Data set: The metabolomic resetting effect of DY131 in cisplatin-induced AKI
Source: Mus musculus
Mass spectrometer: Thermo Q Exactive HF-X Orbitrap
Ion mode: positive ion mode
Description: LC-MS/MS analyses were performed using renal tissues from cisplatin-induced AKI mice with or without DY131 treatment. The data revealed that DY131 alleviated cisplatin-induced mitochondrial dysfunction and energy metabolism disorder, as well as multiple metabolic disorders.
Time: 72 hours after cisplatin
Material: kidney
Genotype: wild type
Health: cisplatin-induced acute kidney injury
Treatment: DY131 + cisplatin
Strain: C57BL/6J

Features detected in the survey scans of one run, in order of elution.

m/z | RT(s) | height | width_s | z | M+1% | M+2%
222.1 | 5 | 3.1e4 | 15 | - | - | -
264.2 | 5 | 1.1e4 | 10 | - | - | -
208.2 | 6 | 2.0e5 | 11 | - | - | -
308.2 | 6 | 1.6e4 | 12 | - | - | -
244.2 | 6 | 1.1e4 | 19 | - | - | -
284.2 | 6 | 9.6e3 | 9 | - | - | -
225.2 | 7 | 1.2e4 | 11 | - | - | -
105.0 | 8 | 2.1e4 | 32 | - | - | -
187.1 | 9 | 5.9e4 | 4 | - | - | -
194.1 | 10 | 1.1e5 | 5 | - | - | -
256.3 | 10 | 8.1e4 | 16 | - | - | -
294.2 | 10 | 1.2e4 | 5 | - | - | -
352.3 | 11 | 1.1e4 | 16 | - | - | -
223.1 | 11 | 8.0e3 | 8 | - | - | -
191.1 | 12 | 2.5e4 | 16 | - | - | -
288.3 | 12 | 2.1e5 | 7 | - | - | -
124.1 | 12 | 1.1e5 | 8 | - | - | -
182.2 | 13 | 9.0e4 | 9 | - | - | -
292.2 | 13 | 9.8e3 | 12 | - | - | -
167.2 | 14 | 2.0e5 | 31 | - | - | -
169.1 | 14 | 1.7e5 | 26 | - | - | -
85.1 | 14 | 8.6e4 | 4 | - | - | -
82.1 | 15 | 1.2e4 | 5 | - | - | -
290.1 | 16 | 9.3e3 | 5 | - | - | -
124.1 | 17 | 1.1e5 | 6 | - | - | -
137.0 | 17 | 6.2e4 | 5 | - | - | -
268.1 | 17 | 9.2e3 | 9 | - | - | -
214.1 | 17 | 9.0e3 | 6 | - | - | -
236.1 | 18 | 2.5e4 | 8 | - | - | -
265.0 | 19 | 1.0e4 | 8 | - | - | -
252.1 | 19 | 8.4e3 | 8 | - | - | -
71.1 | 20 | 7.8e3 | 15 | - | - | -
194.2 | 21 | 1.2e5 | 18 | - | - | -
196.2 | 21 | 1.6e4 | 9 | - | - | -
264.2 | 21 | 1.1e4 | 8 | - | - | -
140.1 | 22 | 3.1e5 | 21 | - | - | -
182.2 | 22 | 1.0e5 | 12 | - | - | -
137.1 | 22 | 5.0e4 | 6 | - | - | -
222.1 | 22 | 2.4e4 | 14 | - | - | -
189.0 | 22 | 1.0e4 | 8 | - | - | -
